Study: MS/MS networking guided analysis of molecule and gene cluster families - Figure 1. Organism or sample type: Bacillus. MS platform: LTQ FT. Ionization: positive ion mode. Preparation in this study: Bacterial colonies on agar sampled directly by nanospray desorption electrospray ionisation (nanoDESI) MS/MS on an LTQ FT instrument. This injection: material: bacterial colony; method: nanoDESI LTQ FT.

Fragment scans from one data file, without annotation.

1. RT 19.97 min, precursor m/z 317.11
147.093 6
180.000 21
181.162 4
203.220 5
218.057 4
221.238 5
226.154 7
227.179 6
229.178 5
245.169 6
272.265 100
273.254 14
280.223 10
281.111 6
282.229 4
298.213 27
299.218 36
300.273 19
307.239 8
307.999 19
308.943 6
311.028 4

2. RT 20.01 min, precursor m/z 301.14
166.167 8
182.145 7
186.221 16
188.192 13
205.239 29
212.191 7
226.106 7
228.276 6
238.189 6
239.260 9
240.224 6
241.185 7
245.232 15
254.154 10
255.114 12
256.108 18
266.256 6
273.220 7
282.223 43
283.133 100
284.190 44
285.256 8

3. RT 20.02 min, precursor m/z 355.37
192.180 23
211.171 14
223.191 15
226.154 13
241.275 16
264.152 44
265.102 24
267.034 42
272.164 13
273.103 39
273.961 35
283.352 16
284.180 15
297.101 15
307.783 17
309.325 22
310.308 22
311.288 28
325.299 15
336.267 83
337.238 100
338.086 44

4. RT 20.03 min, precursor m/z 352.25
219.159 5
220.164 6
237.162 59
238.143 100
239.271 10
242.041 4
263.221 13
272.206 22
289.194 3
297.210 4
305.228 6
306.363 5
307.303 4
315.315 14
317.394 4
323.184 5
324.186 4
333.212 33
334.208 19
335.277 23
342.367 10
343.932 14

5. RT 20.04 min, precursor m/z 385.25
129.160 66
153.195 11
171.216 100
180.195 8
215.194 12
226.229 8
236.269 43
237.261 8
252.203 8
254.200 78
255.102 12
272.267 12
286.089 8
287.217 20
307.183 9
311.296 11
324.224 14
340.253 13
366.220 54
367.211 84
368.231 42
375.347 16

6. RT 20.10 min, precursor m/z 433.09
207.046 56
263.228 4
267.066 10
272.123 6
301.198 8
313.221 5
319.162 4
327.019 12
344.238 6
353.230 6
365.167 100
382.452 4
386.455 9
387.118 78
388.238 6
389.383 4
397.222 7
414.178 26
415.191 33
416.287 6
423.106 12
424.015 9

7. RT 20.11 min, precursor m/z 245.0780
112.125 34
129.083 18
132.164 4
146.158 9
147.169 6
148.188 12
158.162 3
171.185 5
182.234 3
184.228 8
185.235 20
198.175 7
199.138 26
208.259 4
209.196 12
210.250 5
214.138 4
216.217 5
226.215 83
227.136 100
228.132 21
229.211 26

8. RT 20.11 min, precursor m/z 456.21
162.095 6
180.212 14
276.253 23
277.244 4
287.104 5
294.134 8
325.188 15
335.250 4
341.319 6
347.237 41
364.999 8
372.136 5
395.092 4
398.416 11
411.261 5
420.286 5
437.343 63
438.198 100
439.283 16
446.043 10
447.008 10
448.128 6

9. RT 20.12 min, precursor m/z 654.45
311.204 5
329.140 5
347.234 9
474.367 6
491.263 12
509.224 100
510.357 14
522.432 5
524.397 5
527.193 7
538.465 5
593.242 7
595.240 6
596.316 13
609.200 16
617.355 6
623.177 5
635.268 47
636.336 25
637.443 11
643.853 8
644.571 8

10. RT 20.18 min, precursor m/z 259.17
116.090 3
128.121 3
130.124 5
140.131 10
141.093 9
168.129 3
169.110 4
185.198 5
191.016 3
195.138 4
197.167 4
198.178 5
199.205 11
213.186 78
214.173 23
215.250 12
222.139 32
223.116 17
229.059 5
240.178 51
241.218 100
242.153 19

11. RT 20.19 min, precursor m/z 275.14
118.061 6
130.172 7
156.024 7
157.187 11
158.133 7
184.217 6
185.077 11
203.137 8
211.116 9
214.249 9
215.245 6
217.098 7
228.265 9
229.228 12
230.220 9
238.186 21
239.298 15
244.299 6
256.101 100
257.123 71
258.143 19
259.240 27

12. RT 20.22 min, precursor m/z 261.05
129.106 50
130.143 15
147.179 29
148.193 68
171.123 5
172.089 26
197.151 9
201.101 6
214.150 27
215.161 26
216.245 9
217.162 6
218.174 6
224.149 13
225.099 10
226.259 10
233.240 5
242.145 71
243.096 97
244.232 100
251.152 19
251.802 14

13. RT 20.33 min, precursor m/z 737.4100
394.104 22
395.222 12
527.386 25
558.226 22
575.225 21
605.335 10
607.514 13
609.596 12
617.233 15
623.381 12
675.726 11
676.333 12
677.252 15
692.299 18
693.316 20
700.808 11
706.133 23
707.186 15
718.334 86
719.362 100
720.310 62
727.625 30

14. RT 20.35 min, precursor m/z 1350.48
669.301 32
1017.962 28
1027.122 27
1065.177 29
1105.706 25
1165.081 25
1181.886 42
1229.711 34
1230.910 26
1249.358 29
1261.470 26
1284.541 31
1288.369 26
1291.559 31
1297.212 32
1312.233 36
1313.422 45
1317.226 29
1328.189 31
1331.819 100
1332.866 88
1333.739 78

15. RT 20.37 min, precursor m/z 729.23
387.040 58
526.617 11
527.274 84
543.239 15
549.085 35
550.191 12
566.220 11
567.339 11
597.298 14
608.184 11
609.038 40
639.179 13
647.645 13
666.465 12
671.335 13
684.434 17
693.376 24
707.268 12
709.487 15
710.352 49
711.490 100
712.382 31

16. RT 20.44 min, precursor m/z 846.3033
425.382 33
435.082 27
481.155 23
505.814 24
574.250 24
596.390 81
669.319 36
677.412 53
686.489 23
734.390 21
741.234 20
767.590 34
775.318 22
787.240 35
789.435 67
803.575 29
811.833 31
829.200 92
830.323 100
831.250 83
832.393 22
838.281 35

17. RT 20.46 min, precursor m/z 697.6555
356.017 16
357.238 19
527.309 18
528.303 15
583.425 11
638.411 12
639.178 18
644.850 27
648.217 24
654.313 29
655.388 17
662.360 17
663.330 12
669.173 13
677.470 27
680.384 100
681.414 58
682.380 31
683.154 26
686.851 78
689.179 12
690.067 16

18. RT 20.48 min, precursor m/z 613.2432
289.219 8
330.341 14
396.203 10
414.398 12
450.366 11
451.186 10
466.179 9
477.323 10
480.326 11
481.424 9
483.180 10
497.188 17
499.323 15
553.280 10
568.352 15
569.373 11
576.391 10
594.340 100
595.314 49
596.273 16
602.804 12
603.483 35

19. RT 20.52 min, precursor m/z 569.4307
225.206 10
226.168 35
347.205 13
389.266 13
407.264 31
439.340 10
453.305 12
459.020 11
507.481 11
509.197 31
510.260 12
523.466 11
524.418 25
525.297 15
526.216 9
532.431 10
533.429 10
550.312 100
551.327 62
552.406 12
559.611 56
560.703 21

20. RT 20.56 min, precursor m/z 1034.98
504.213 40
628.381 38
654.515 35
655.903 39
688.976 35
690.905 32
716.635 77
760.092 65
797.603 58
805.520 35
842.423 32
858.232 38
861.529 37
867.222 49
893.465 38
921.267 35
957.274 40
972.882 57
974.251 96
1015.692 100
1016.527 70
1017.565 45

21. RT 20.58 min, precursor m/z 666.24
323.134 14
324.180 16
342.269 17
428.976 10
439.465 7
468.389 10
486.275 23
504.305 21
527.280 26
552.354 9
560.432 8
605.245 8
621.323 11
622.500 9
623.661 9
629.607 7
630.435 13
647.301 49
648.278 100
649.337 20
653.972 7
656.074 18

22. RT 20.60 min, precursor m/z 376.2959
215.138 9
216.146 12
245.288 8
246.288 12
261.228 9
262.312 23
263.260 13
272.220 9
287.283 11
289.060 10
306.163 13
315.371 9
322.133 8
331.116 10
333.227 21
334.288 12
335.175 20
341.146 9
345.207 9
359.246 100
360.201 78
361.314 54

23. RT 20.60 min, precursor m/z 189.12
86.121 6
87.023 1
105.143 3
112.114 25
118.109 2
124.123 3
129.079 73
143.080 100
144.125 6
145.142 2
146.140 23
147.152 3
153.152 6
154.084 4
170.150 13
171.124 47
172.220 33
173.180 2
180.043 3

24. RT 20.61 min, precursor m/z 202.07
82.091 8
105.124 6
109.080 5
112.089 10
121.135 3
131.168 11
142.090 100
143.110 2
145.127 55
146.185 2
155.122 7
156.156 4
157.116 4
159.182 39
160.199 3
171.051 2
173.174 12
174.176 3
183.097 16
184.129 14
185.145 3
186.149 3

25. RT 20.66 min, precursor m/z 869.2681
527.342 100
528.218 95
529.196 62
538.565 17
613.348 13
643.816 15
645.786 14
684.235 15
705.647 14
708.376 21
738.067 14
751.286 14
768.006 36
789.508 13
790.691 16
797.156 24
810.525 45
826.272 16
841.154 16
852.327 77
853.538 65
854.531 59

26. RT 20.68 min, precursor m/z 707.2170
365.207 100
366.215 96
367.202 13
527.274 2
528.285 1
529.104 2
546.363 1
579.436 1
587.488 1
588.209 1
589.126 1
594.324 1
647.818 2
664.195 2
665.323 2
666.418 1
672.124 2
673.226 2
690.189 12
691.260 10
692.211 4
699.014 4

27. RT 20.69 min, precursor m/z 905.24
317.196 17
418.248 7
475.267 31
562.028 6
611.200 84
612.300 31
633.342 7
660.805 5
689.352 11
705.371 6
769.244 100
770.348 59
803.418 8
804.345 10
815.573 7
845.358 6
847.583 7
865.666 6
876.342 7
885.555 10
886.430 17
887.494 21

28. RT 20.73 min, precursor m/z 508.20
165.187 7
166.213 18
215.253 8
310.229 10
311.301 13
328.077 36
329.173 11
345.326 13
347.186 100
364.941 8
407.228 9
408.217 7
417.222 11
426.415 18
447.110 8
463.261 7
471.217 8
489.262 45
490.282 33
491.377 14
497.957 14
498.934 22

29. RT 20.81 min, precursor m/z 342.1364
144.082 9
162.104 57
180.128 72
210.174 3
213.254 3
222.111 6
227.192 4
229.159 3
253.175 3
282.179 4
284.237 3
288.215 4
295.148 4
296.126 3
297.145 4
298.126 3
306.255 21
323.140 19
324.132 100
325.180 12
326.271 5
333.389 5

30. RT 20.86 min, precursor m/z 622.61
279.034 15
280.115 27
338.405 32
398.423 29
399.279 15
407.318 24
440.427 21
443.069 21
451.942 15
475.351 15
529.410 16
532.354 18
562.491 15
577.392 21
579.552 19
587.031 24
601.345 22
603.329 92
604.370 100
605.328 58
612.923 15
613.731 31

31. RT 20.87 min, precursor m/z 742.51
400.230 23
425.205 30
426.363 24
427.398 15
527.334 37
542.959 14
578.952 18
584.955 17
595.169 15
613.168 15
627.366 14
628.505 15
640.092 14
661.679 17
683.261 16
688.844 18
698.401 32
699.296 21
706.397 14
723.350 63
724.383 89
725.295 100

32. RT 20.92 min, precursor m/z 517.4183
176.114 24
177.042 15
180.181 17
207.197 12
281.194 13
340.143 12
365.174 22
370.266 11
387.163 15
399.421 13
401.179 12
423.488 12
473.058 12
474.451 15
482.340 17
483.243 16
500.300 97
501.327 100
502.326 48
509.298 29
510.066 32
511.171 16

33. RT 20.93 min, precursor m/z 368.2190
140.175 36
180.196 35
203.190 36
204.163 13
205.104 38
254.230 9
255.199 9
277.121 9
305.192 11
306.144 10
307.188 52
308.314 14
321.211 11
322.275 9
323.234 12
331.218 9
332.371 17
349.122 100
350.199 77
351.283 19
358.245 26
359.061 27

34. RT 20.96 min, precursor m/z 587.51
244.126 21
245.104 27
365.267 16
425.197 12
456.243 12
458.280 16
472.303 12
476.154 19
498.338 11
523.298 11
526.684 12
527.317 57
528.303 35
529.198 14
550.306 12
551.419 17
568.339 100
569.339 92
570.404 20
577.225 13
578.145 29
579.067 14

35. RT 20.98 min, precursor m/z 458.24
245.186 6
295.265 5
296.205 8
326.106 6
327.223 6
329.325 6
330.247 10
342.241 10
344.361 8
345.396 6
358.351 7
385.376 5
398.274 6
411.352 5
413.357 10
421.239 12
423.372 5
439.229 100
440.300 30
441.278 7
448.445 21
449.374 11

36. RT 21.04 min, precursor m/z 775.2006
271.288 23
429.169 26
451.407 22
527.244 41
546.441 20
604.434 21
612.391 31
629.429 23
642.359 30
644.766 26
655.118 48
662.441 22
685.130 20
714.227 37
718.780 20
730.333 45
731.407 28
738.465 27
744.699 53
756.360 100
757.444 59
758.340 25

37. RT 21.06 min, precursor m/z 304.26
175.148 22
188.172 8
205.175 18
206.191 5
213.199 10
215.132 10
240.171 7
244.280 13
245.232 46
246.304 6
256.224 5
257.179 7
258.112 8
259.161 12
260.242 7
261.255 5
262.222 9
268.180 8
285.179 100
286.144 68
287.184 63
288.332 10

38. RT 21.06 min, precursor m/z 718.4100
375.131 16
527.375 13
555.294 11
556.298 14
571.347 18
585.368 11
586.405 18
597.415 17
598.197 19
599.269 14
628.324 12
657.416 13
658.266 21
673.423 15
674.346 19
675.282 11
682.402 14
695.739 12
699.305 100
700.304 86
701.285 33
708.168 18

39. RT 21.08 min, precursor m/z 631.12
288.261 15
451.196 9
468.323 17
483.361 17
484.352 9
510.251 10
511.269 11
515.338 10
530.340 9
571.435 10
586.344 13
587.328 10
594.113 12
600.081 9
603.213 11
611.714 11
612.369 100
613.345 64
614.390 20
618.567 9
621.162 49
622.022 19

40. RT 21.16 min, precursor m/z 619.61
277.214 12
396.331 11
438.362 22
439.244 11
440.172 7
505.319 8
527.247 26
528.316 11
529.254 10
559.362 8
574.419 14
575.482 7
576.489 7
582.181 11
583.304 11
584.291 6
600.301 100
601.361 90
602.351 28
609.207 12
610.155 8
611.237 6

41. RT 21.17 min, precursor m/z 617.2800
274.113 16
445.397 14
454.341 11
455.266 20
470.361 10
485.418 15
501.264 13
502.217 11
503.251 12
512.309 15
556.384 13
557.224 31
558.229 30
572.278 17
573.412 13
580.209 11
581.244 11
598.287 100
599.275 75
600.257 20
607.092 34
608.016 30

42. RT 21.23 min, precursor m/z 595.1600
252.078 21
415.163 8
425.291 11
432.323 19
433.271 8
463.469 14
479.310 8
481.263 11
505.212 8
527.199 15
540.274 9
549.243 9
550.346 16
551.367 11
558.284 11
559.430 9
572.505 11
576.240 100
577.319 44
578.207 7
585.186 31
585.974 18

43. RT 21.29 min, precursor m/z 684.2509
324.348 18
341.095 31
342.135 50
429.087 17
456.222 14
465.525 13
509.245 13
527.335 38
568.504 12
570.351 15
597.270 15
627.610 20
640.486 13
648.295 18
649.144 12
654.036 17
665.328 87
666.350 100
667.399 62
671.463 13
673.827 13
674.801 26

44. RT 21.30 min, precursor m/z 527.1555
185.154 3
202.977 4
305.222 4
347.187 81
348.176 10
365.157 100
366.252 13
407.190 6
408.247 1
437.295 2
467.176 59
468.279 10
508.228 1
509.176 29
510.220 6
517.911 1

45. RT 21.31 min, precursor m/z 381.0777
180.057 10
202.239 100
210.213 8
222.096 12
250.201 15
261.260 9
289.936 10
290.831 18
299.313 11
309.964 14
334.385 18
335.390 14
336.194 9
344.375 11
360.442 10
362.272 61
363.195 65
364.185 34
365.217 12
369.235 13
370.899 13
374.130 18

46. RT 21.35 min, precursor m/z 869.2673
526.283 7
527.227 100
643.525 2
644.406 3
686.448 4
689.090 3
704.570 3
705.972 6
707.064 5
708.273 2
749.142 2
807.533 3
808.342 6
809.219 4
810.353 4
832.895 3
848.798 2
849.561 8
850.361 10
851.420 17
852.410 6
867.715 6

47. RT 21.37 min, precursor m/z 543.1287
180.110 8
200.208 32
297.271 9
363.213 10
364.132 8
371.421 13
374.404 10
380.433 8
381.358 9
411.369 10
412.272 13
415.116 9
443.198 8
482.419 15
483.342 12
499.415 13
507.409 17
524.174 73
525.260 100
526.299 35
533.148 16
534.059 25

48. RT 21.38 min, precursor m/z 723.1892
480.262 10
482.488 10
527.506 16
542.291 11
560.591 16
588.102 11
590.322 10
602.192 12
603.306 10
632.161 11
641.547 18
659.271 10
660.445 12
661.557 13
662.327 16
679.551 15
692.655 14
704.224 100
705.380 51
707.085 17
709.714 14
713.131 16

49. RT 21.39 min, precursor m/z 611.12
355.030 37
448.265 12
449.213 18
475.185 16
481.467 11
482.269 10
490.221 10
495.256 10
497.377 12
509.262 12
529.559 10
549.409 10
550.388 10
564.299 10
566.326 17
567.267 14
575.144 13
580.324 10
582.280 11
592.250 100
593.323 41
601.114 32

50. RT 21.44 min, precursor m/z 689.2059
305.259 2
347.248 28
348.183 5
365.192 23
366.268 2
407.175 1
467.205 9
509.242 57
510.277 12
517.271 2
527.197 100
528.232 21
569.108 8
570.215 3
599.212 2
629.221 59
630.282 12
670.315 3
671.260 18
672.283 8

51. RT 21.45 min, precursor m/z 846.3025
342.226 32
442.280 17
502.743 19
522.080 20
572.295 27
593.246 26
646.643 19
698.348 27
715.257 21
718.867 25
734.676 18
745.716 19
746.624 32
772.026 26
786.752 29
788.931 28
802.121 20
814.791 38
815.802 20
827.299 53
828.360 100
829.465 46

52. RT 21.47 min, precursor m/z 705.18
362.236 43
363.133 21
365.160 26
366.267 23
367.237 29
525.521 24
533.537 51
539.167 16
543.259 42
614.254 17
643.447 14
644.314 17
645.283 20
660.519 20
668.633 14
669.535 14
684.196 14
685.340 30
686.374 100
687.363 90
688.288 36
694.790 17

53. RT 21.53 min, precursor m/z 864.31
548.254 6
550.251 12
585.523 19
592.318 16
602.920 6
603.619 19
640.409 23
642.372 95
656.323 9
666.379 25
683.219 7
684.424 66
702.435 7
744.470 7
755.405 18
773.400 82
803.379 6
804.642 10
821.516 8
845.202 9
846.401 24
847.509 100

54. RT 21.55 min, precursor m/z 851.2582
301.254 1
347.127 16
365.301 7
467.259 5
509.226 46
510.339 5
527.246 53
528.266 8
629.191 9
630.260 2
671.284 52
672.390 12
689.225 100
690.370 21
731.298 10
732.305 1
761.427 2
791.257 72
792.378 18
832.679 6
833.395 9
834.308 3

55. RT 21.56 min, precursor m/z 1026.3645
475.416 18
585.199 17
671.148 12
683.265 21
755.263 11
771.627 12
802.508 16
804.044 14
804.724 16
864.606 18
935.551 37
964.548 13
966.512 13
975.761 18
978.600 14
982.217 39
988.425 16
989.244 18
1007.462 100
1008.538 62
1009.644 17
1016.020 15

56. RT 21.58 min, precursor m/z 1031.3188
526.445 28
527.370 98
594.464 11
687.171 12
689.454 19
706.315 19
707.225 18
786.616 19
867.479 20
868.219 78
869.269 18
910.330 14
911.339 12
915.633 11
917.702 23
958.519 12
968.671 18
970.249 100
971.352 84
1012.390 79
1013.666 30
1021.914 40

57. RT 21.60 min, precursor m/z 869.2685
543.008 8
585.283 18
603.490 11
640.469 25
642.315 100
643.225 12
644.481 8
656.505 9
666.383 16
684.371 65
685.444 10
702.212 8
705.217 15
706.344 8
773.352 69
774.448 11
807.139 36
847.452 88
848.451 26
849.470 26
850.500 9
865.709 21

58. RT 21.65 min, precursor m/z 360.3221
180.162 45
181.089 22
182.120 14
227.217 6
228.154 5
229.111 16
247.311 10
253.213 17
269.004 8
272.173 6
278.849 6
288.235 12
310.836 5
315.236 11
316.198 7
323.190 6
325.049 100
341.202 29
342.150 55
343.290 12
350.224 12
350.919 14

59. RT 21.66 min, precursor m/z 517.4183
345.035 38
345.897 21
354.309 24
355.180 20
365.225 27
370.218 12
371.282 13
397.213 16
426.280 23
427.225 16
435.331 40
456.239 22
457.048 20
472.126 24
473.244 14
480.209 15
486.406 23
498.307 83
499.314 100
500.313 44
507.220 31
508.071 30

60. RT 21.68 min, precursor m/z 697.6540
354.233 15
429.291 11
525.158 26
525.970 17
527.197 100
528.160 31
565.261 10
638.449 22
644.424 16
647.629 19
652.416 13
653.458 29
660.257 13
661.441 11
676.690 23
678.354 47
679.405 76
680.483 30
682.538 32
686.054 34
686.875 11
687.568 18
